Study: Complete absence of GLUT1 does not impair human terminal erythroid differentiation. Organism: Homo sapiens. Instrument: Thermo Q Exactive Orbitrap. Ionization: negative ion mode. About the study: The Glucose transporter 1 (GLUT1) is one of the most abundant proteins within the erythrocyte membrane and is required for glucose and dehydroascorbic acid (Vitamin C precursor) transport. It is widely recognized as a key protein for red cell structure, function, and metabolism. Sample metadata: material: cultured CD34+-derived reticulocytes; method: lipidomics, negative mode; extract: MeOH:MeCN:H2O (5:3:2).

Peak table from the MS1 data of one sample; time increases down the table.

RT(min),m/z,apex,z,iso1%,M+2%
3.77,197.8517,1.8e4,-,-,-
3.78,642.5759,6.3e4,1,29,-
3.78,801.8079,5.3e4,1,58,-
3.79,297.1348,2.1e4,-,-,-
3.79,873.8659,2.1e4,-,-,-
3.79,327.1452,1.9e4,-,-,-
3.79,301.1663,1.9e4,-,-,-
3.79,147.8598,1.5e4,-,-,-
3.79,687.5794,2.0e4,-,-,-
3.79,255.0877,1.6e4,-,-,-
3.80,619.6407,4.2e4,1,49,-
3.80,167.0706,1.7e4,-,-,-
3.81,679.5481,6.7e4,1,44,-
3.81,507.5152,2.9e4,-,-,-
3.81,704.5988,2.5e4,-,-,-
3.81,706.5733,2.2e4,-,-,-
3.81,403.1981,2.0e4,-,-,-
3.81,197.0927,1.8e4,-,-,-
3.81,387.1671,1.6e4,-,-,-
3.81,159.0767,1.6e4,-,-,-
3.81,267.1240,1.6e4,-,-,-
3.81,677.5507,1.4e5,-,-,-
3.81,641.5730,1.2e5,-,-,-
3.81,704.5702,1.1e5,-,-,-
3.81,843.8551,4.1e4,1,61,-
3.81,313.1300,2.0e4,-,-,-
3.81,152.0708,1.9e4,-,-,-
3.81,283.1191,1.8e4,-,-,-
3.82,212.1289,2.0e4,-,-,-
3.82,172.1416,1.8e4,-,-,-
3.82,197.1291,1.7e4,-,-,-
3.83,170.0815,2.2e4,-,-,-
3.83,633.6563,4.2e4,-,-,-
3.83,142.0192,1.8e4,-,-,-
3.84,761.5591,5.5e4,1,64,-
3.84,220.9957,1.6e4,-,-,-
3.86,403.0005,2.3e4,-,-,-
3.86,225.1859,2.1e4,-,-,-
3.86,761.3916,1.8e4,-,-,-
3.86,180.1024,1.7e4,-,-,-
3.86,298.2473,1.6e4,-,-,-
3.86,285.1712,1.5e4,-,-,-
3.87,127.0501,1.9e4,-,-,-
3.87,126.0549,1.9e4,-,-,-
3.87,195.8546,1.6e4,-,-,-
3.87,319.0561,1.6e4,-,-,-
3.87,139.0866,1.5e4,-,-,-
3.88,885.9027,2.9e4,1,70,-
3.88,145.0860,1.9e4,-,-,-
3.88,154.0500,1.9e4,-,-,-
3.88,197.1542,1.6e4,-,-,-
3.88,156.0657,1.5e4,-,-,-
3.89,661.6878,3.2e4,1,57,-
3.89,691.5660,2.9e4,-,-,-
3.89,1158.1719,2.0e4,-,-,-
3.89,423.3849,1.7e4,-,-,-
3.89,155.0817,1.7e4,-,-,-
3.89,198.0767,1.5e4,-,-,-
3.89,675.7032,3.2e4,-,-,-
3.89,151.0503,1.9e4,-,-,-
3.89,198.1131,1.5e4,-,-,-
3.90,183.1384,1.7e4,-,-,-
3.90,157.0610,1.7e4,-,-,-
3.91,785.6712,8.7e4,1,67,-
3.91,478.2165,1.7e4,-,-,-
3.91,289.0323,1.6e4,-,-,-
3.92,236.9918,1.7e4,-,-,-
3.93,183.0364,1.3e5,-,-,-
3.93,269.1398,2.0e4,-,-,-
3.93,269.1762,2.0e4,-,-,-
3.93,467.1240,2.0e4,-,-,-
3.93,299.0443,1.8e4,-,-,-
3.93,253.1448,1.8e4,-,-,-
3.93,212.1289,1.8e4,-,-,-
3.93,471.2607,1.6e4,-,-,-
3.93,375.2022,1.4e4,-,-,-
3.93,615.1709,2.2e4,-,-,-
3.93,485.0038,2.0e4,-,-,-
3.93,325.3115,1.9e4,-,-,-
3.94,703.7349,2.9e4,-,-,-
3.94,341.1970,2.0e4,-,-,-
3.94,848.6682,1.8e4,-,-,-
3.94,159.0767,1.7e4,-,-,-
3.95,717.7501,2.8e4,-,-,-
3.95,197.0927,1.5e4,-,-,-
3.95,465.1267,2.3e4,-,-,-
3.95,567.0069,1.7e4,-,-,-
3.95,291.1606,1.7e4,-,-,-
3.95,453.3956,1.7e4,-,-,-
3.95,240.0585,1.5e4,-,-,-
3.96,207.0698,1.5e4,-,-,-
3.97,279.0642,4.8e4,-,-,-
3.97,534.1349,1.7e4,-,-,-
3.97,773.6346,3.2e4,1,69,-
3.97,357.1564,2.0e4,-,-,-
3.97,969.9953,1.9e4,-,-,-
3.97,231.1237,1.9e4,-,-,-
3.97,254.0422,1.9e4,-,-,-
3.97,821.6480,1.8e4,-,-,-
3.97,387.1670,1.8e4,-,-,-
3.97,383.3173,1.7e4,-,-,-
3.98,787.6746,2.4e4,-,-,-
3.98,170.0815,2.0e4,-,-,-
3.98,172.1416,1.7e4,-,-,-
3.99,587.3412,1.7e4,-,-,-
3.99,171.1131,1.7e4,-,-,-
3.99,759.7969,1.8e4,-,-,-
3.99,231.0867,1.6e4,-,-,-
3.99,142.0192,1.6e4,-,-,-
4.00,1157.1713,1.7e4,-,-,-
4.01,165.0582,3.6e4,-,-,-
4.01,371.0662,2.0e4,-,-,-
4.01,277.1448,2.0e4,-,-,-
4.01,195.1134,1.7e4,-,-,-
4.01,240.9249,1.7e4,-,-,-
4.01,401.1824,1.6e4,-,-,-
4.01,348.0721,1.5e4,-,-,-
4.02,415.1980,2.1e4,-,-,-
4.02,167.0706,1.8e4,-,-,-
4.05,344.0779,4.8e4,-,-,-
4.05,145.8645,3.4e4,-,-,-
4.05,161.0994,1.7e4,-,-,-
4.06,155.0817,1.6e4,-,-,-
4.06,214.9238,1.9e4,-,-,-
4.06,478.2168,1.8e4,-,-,-
4.06,968.1950,1.7e4,-,-,-
4.06,240.0585,1.6e4,-,-,-
4.06,141.0910,1.5e4,-,-,-
4.06,490.2532,1.5e4,-,-,-
4.06,245.9838,1.4e4,-,-,-
4.07,859.7082,2.7e4,1,63,-
4.07,180.1023,1.6e4,-,-,-
4.08,346.0751,5.3e4,-,-,-
4.08,127.8724,1.9e4,-,-,-
4.08,461.3494,1.8e4,-,-,-
4.08,536.4067,1.7e4,-,-,-
4.08,183.1383,1.6e4,-,-,-
4.08,413.0859,1.6e4,-,-,-
4.08,213.9635,1.5e4,-,-,-
4.08,252.0451,9.5e4,-,-,-
4.08,481.3026,1.9e4,-,-,-
4.08,244.8969,1.7e4,-,-,-
4.08,567.0068,1.6e4,-,-,-
4.08,787.8284,1.6e4,-,-,-
4.08,333.1560,1.5e4,-,-,-
4.08,144.1101,1.5e4,-,-,-
4.09,534.3548,2.3e4,-,-,-
4.09,341.2701,1.8e4,-,-,-
4.09,1160.1698,1.7e4,-,-,-
4.09,283.1663,1.5e4,-,-,-
4.10,145.0860,2.1e4,-,-,-
4.10,534.1347,1.7e4,-,-,-
4.10,165.0660,1.6e4,-,-,-
4.10,151.0503,1.8e4,-,-,-
4.10,801.8438,1.7e4,-,-,-
4.10,197.0927,1.7e4,-,-,-
4.10,264.9500,1.6e4,-,-,-
4.10,291.1604,1.6e4,-,-,-
4.11,221.0668,2.3e4,-,-,-
4.11,695.3004,1.7e4,-,-,-
4.11,236.9916,1.6e4,-,-,-
4.11,362.0450,1.5e4,-,-,-
4.12,159.0766,2.0e4,-,-,-
4.12,297.1347,1.9e4,-,-,-
4.12,549.4266,1.8e4,-,-,-
4.12,375.1665,1.8e4,-,-,-
4.12,310.0039,1.6e4,-,-,-
4.12,225.1858,2.0e4,-,-,-
4.12,475.3828,2.0e4,-,-,-
4.13,371.0970,4.0e4,-,-,-
4.13,425.1855,3.7e4,-,-,-
4.13,347.0355,1.8e4,-,-,-
4.13,383.2809,1.4e4,-,-,-
4.14,519.2971,4.5e4,-,-,-
4.14,145.8644,3.7e4,-,-,-
4.14,1157.1702,2.3e4,-,-,-
4.14,615.1707,1.9e4,-,-,-
4.14,381.3744,1.6e4,-,-,-
4.14,285.1711,1.6e4,-,-,-
4.14,876.1476,1.6e4,-,-,-
4.14,150.0009,1.6e4,-,-,-
4.14,701.3339,3.3e4,-,-,-
4.14,135.8937,2.9e4,-,-,-
4.14,1158.1712,2.7e4,-,-,-
4.14,240.9248,2.2e4,-,-,-
4.14,298.2472,1.5e4,-,-,-
4.15,153.0660,2.3e4,-,-,-
4.15,438.1079,2.1e4,-,-,-
4.15,212.1289,2.0e4,-,-,-
4.15,343.2127,1.7e4,-,-,-
4.15,299.2232,1.7e4,-,-,-
4.16,520.3002,1.7e4,-,-,-
4.16,362.2868,1.5e4,-,-,-
4.16,408.2683,1.4e4,-,-,-
4.16,141.0910,1.4e4,-,-,-
4.17,376.1854,2.2e4,-,-,-
4.17,244.8968,2.0e4,-,-,-
4.17,170.0815,2.0e4,-,-,-
4.17,209.9589,1.8e4,-,-,-
4.17,127.0501,1.7e4,-,-,-
4.18,145.8643,3.4e4,-,-,-
4.18,180.1023,1.7e4,-,-,-
4.18,151.0503,1.6e4,-,-,-
4.19,401.1822,2.0e4,-,-,-
4.19,150.8886,2.0e4,-,-,-
4.19,421.1874,1.9e4,-,-,-
4.19,158.0813,1.9e4,-,-,-
4.19,198.0767,1.8e4,-,-,-
4.19,471.2611,1.7e4,-,-,-
4.19,198.1130,1.6e4,-,-,-
4.19,249.8169,1.6e4,-,-,-
4.19,153.8676,8.4e4,-,-,-
4.19,391.3168,4.1e4,-,-,-
4.19,453.3957,1.8e4,-,-,-
4.19,194.8529,1.8e4,-,-,-
4.19,468.2896,1.6e4,-,-,-
4.19,270.2158,1.5e4,-,-,-
4.20,155.8647,5.6e4,-,-,-
4.20,162.9390,3.2e4,-,-,-
4.20,226.1447,2.1e4,-,-,-
4.20,236.9918,1.5e4,-,-,-
4.21,145.8642,3.5e4,-,-,-
4.21,167.0706,1.7e4,-,-,-
4.21,330.2921,2.2e4,-,-,-
4.22,407.2659,5.0e4,-,-,-
4.23,250.0480,1.4e5,-,-,-
4.23,225.1494,1.8e4,-,-,-
4.23,423.3849,1.7e4,-,-,-
4.23,301.1448,7.4e4,-,-,-
4.23,467.2870,5.6e4,-,-,-
4.23,227.1076,4.7e4,-,-,-
4.23,266.1518,1.9e4,-,-,-
4.24,411.3484,2.3e4,-,-,-
4.24,258.9009,1.9e4,-,-,-
4.24,231.9432,1.6e4,-,-,-
4.24,269.1762,1.5e4,-,-,-
4.25,167.8335,1.5e5,-,-,-
4.25,209.0852,3.4e4,-,-,-
4.25,128.9980,3.3e4,-,-,-
4.25,146.8657,3.1e4,-,-,-
4.25,423.4211,1.9e4,-,-,-
4.25,170.9104,1.6e4,-,-,-
4.25,764.5253,1.6e4,-,-,-
4.25,392.3092,1.5e4,-,-,-
4.26,440.1049,2.8e4,-,-,-
4.27,317.0588,2.4e4,-,-,-
4.27,355.1769,1.9e4,-,-,-
4.27,245.9836,1.7e4,-,-,-
4.27,549.4249,1.5e4,-,-,-
4.27,443.2426,4.6e4,-,-,-
4.27,738.5093,1.8e4,-,-,-
4.27,341.2699,1.7e4,-,-,-
4.27,569.3300,1.7e4,-,-,-
4.27,606.4488,1.6e4,-,-,-
4.27,191.1072,1.5e4,-,-,-
4.28,502.2091,2.7e4,-,-,-
4.28,455.2030,2.7e4,-,-,-
4.28,277.1446,2.2e4,-,-,-
4.29,509.3623,2.0e5,-,-,-
4.29,173.8849,6.3e4,-,-,-
4.29,168.8315,4.8e4,-,-,-
4.29,345.1560,3.1e4,-,-,-
4.29,445.2427,2.6e4,-,-,-
4.29,283.1191,2.4e4,-,-,-
4.29,308.0069,2.3e4,-,-,-
4.29,209.9587,2.2e4,-,-,-
4.29,195.8506,2.0e4,-,-,-
4.29,347.0355,2.0e4,-,-,-
4.29,536.4076,1.9e4,-,-,-
4.29,375.2941,1.8e4,-,-,-
4.29,519.3906,1.8e4,-,-,-
4.29,294.7088,1.7e4,-,-,-
4.29,220.9205,1.4e4,-,-,-
4.30,311.1691,1.5e5,1,21,-
4.30,453.2051,8.2e4,-,-,-
4.30,367.2619,2.8e4,-,-,-
4.30,144.8686,2.6e4,-,-,-
4.30,373.3147,2.4e4,-,-,-
4.30,130.9951,2.3e4,-,-,-
4.30,429.1246,2.3e4,-,-,-
4.30,289.0317,1.9e4,-,-,-
4.30,245.9034,1.8e4,-,-,-
4.30,234.1579,1.6e4,-,-,-
4.31,325.1846,1.6e5,-,-,-
4.31,239.0775,1.0e5,-,-,-
4.31,156.0172,9.2e4,-,-,-
4.31,501.2057,8.5e4,-,-,-
4.31,227.0228,2.9e4,-,-,-
4.31,512.3617,2.9e4,-,-,-
4.31,255.0878,2.5e4,-,-,-
4.31,245.1395,2.5e4,-,-,-
4.31,310.0039,2.3e4,-,-,-
4.31,431.1933,2.2e4,-,-,-
4.31,259.0824,2.1e4,-,-,-
4.31,299.1139,2.1e4,-,-,-
4.31,285.1711,2.1e4,-,-,-
4.31,534.1345,2.0e4,-,-,-
4.31,475.3828,1.9e4,-,-,-
4.31,267.1239,1.9e4,-,-,-
4.31,225.1858,1.9e4,-,-,-
4.31,199.8492,1.7e4,-,-,-
4.32,375.1816,8.4e4,-,-,-
4.32,200.9042,6.3e4,-,-,-
4.32,145.8644,4.0e4,-,-,-
4.32,158.0143,3.2e4,-,-,-
4.32,650.1401,2.9e4,-,-,-
4.32,343.1773,2.2e4,-,-,-
4.32,587.3405,2.1e4,-,-,-
4.32,478.2165,2.0e4,-,-,-
4.32,773.6347,1.9e4,-,-,-
4.32,481.3025,1.8e4,-,-,-
4.32,227.9897,1.5e4,-,-,-
4.32,399.2028,1.5e4,-,-,-
4.32,413.1551,1.4e5,-,-,-
4.32,139.0060,1.3e5,-,-,-
4.32,166.8343,1.2e5,-,-,-
4.32,225.0256,1.0e5,-,-,-
4.32,365.2652,8.2e4,1,26,-
4.32,201.0763,3.3e4,-,-,-
4.32,385.1874,2.5e4,-,-,-
4.32,197.0815,2.4e4,-,-,-
4.32,551.0329,2.2e4,-,-,-
4.32,194.8529,2.1e4,-,-,-
4.32,1160.1689,1.8e4,-,-,-
4.32,459.2246,1.8e4,-,-,-
4.33,198.9071,1.8e5,-,-,-
4.33,511.3587,7.6e4,-,-,-
4.33,875.1467,2.7e4,-,-,-
4.33,454.2083,2.7e4,-,-,-
4.33,283.1919,2.6e4,-,-,-
4.33,366.2214,2.5e4,-,-,-
4.33,403.1979,2.2e4,-,-,-
4.33,413.2184,2.0e4,-,-,-
4.33,179.0740,2.0e4,-,-,-
4.33,269.1033,1.9e4,-,-,-
4.33,523.3787,1.9e4,-,-,-
4.33,254.0422,1.9e4,-,-,-
4.33,348.0720,1.6e4,-,-,-
4.33,161.0446,1.5e4,-,-,-
4.34,526.2532,1.1e5,1,23,-
4.34,171.8878,9.9e4,-,-,-
4.34,319.0560,2.9e4,-,-,-
4.34,503.2014,2.8e4,-,-,-
4.34,470.2616,2.5e4,-,-,-
4.34,341.1736,2.5e4,-,-,-
4.34,327.1453,2.4e4,-,-,-
4.34,311.2230,2.0e4,-,-,-
4.34,691.5200,1.8e4,-,-,-
4.35,187.0605,3.3e4,-,-,-
4.35,241.1445,3.1e4,-,-,-
4.35,1159.1701,2.6e4,-,-,-
4.35,297.2800,2.2e4,-,-,-
4.35,270.2157,2.1e4,-,-,-
4.35,327.2180,1.7e4,-,-,-
4.35,227.9730,1.7e4,-,-,-
4.36,265.9472,5.8e4,-,-,-
4.36,145.8643,3.7e4,-,-,-
4.36,168.9885,3.3e4,-,-,-
4.36,467.1238,2.4e4,-,-,-
4.36,283.1555,2.4e4,-,-,-
4.36,567.0067,2.4e4,-,-,-
4.36,471.2607,2.2e4,-,-,-
4.36,649.0104,1.6e4,-,-,-
4.36,195.1021,1.6e4,-,-,-
4.36,303.1452,1.4e4,-,-,-
4.36,277.0671,1.3e5,-,-,-
4.36,417.1923,1.2e5,-,-,-
4.36,391.3055,5.7e4,-,-,-
4.36,153.0217,2.9e4,-,-,-
4.36,373.0939,2.9e4,-,-,-
4.36,227.0924,2.9e4,-,-,-
4.36,341.1968,2.2e4,-,-,-
4.36,341.1610,2.0e4,-,-,-
4.36,381.3744,1.9e4,-,-,-
4.36,329.1247,1.7e4,-,-,-
4.36,445.2085,1.7e4,-,-,-
4.37,301.1300,2.8e4,-,-,-
4.37,331.1766,2.8e4,-,-,-
4.37,281.1248,2.5e4,-,-,-
4.37,211.0973,2.4e4,-,-,-
4.37,302.1480,1.8e4,-,-,-
4.38,335.0261,2.4e4,-,-,-
4.38,343.2128,2.3e4,-,-,-
4.38,179.0705,1.6e4,-,-,-
4.38,695.3001,2.0e4,-,-,-
4.38,371.0661,1.8e4,-,-,-
4.38,353.1997,1.6e4,-,-,-
4.39,206.9741,6.5e4,-,-,-
4.39,285.2074,3.2e4,-,-,-
4.39,343.1917,2.9e4,-,-,-
4.39,381.3379,2.6e4,-,-,-
4.39,223.9844,1.6e4,-,-,-
4.39,172.0971,1.6e4,-,-,-
4.39,234.1579,1.6e4,-,-,-
4.40,263.9500,1.6e5,-,-,-
4.40,478.2532,1.1e5,1,23,-
4.40,259.1553,2.5e4,-,-,-
4.40,968.1956,2.0e4,-,-,-
4.40,167.0705,1.7e4,-,-,-
4.40,311.1504,1.6e4,-,-,-
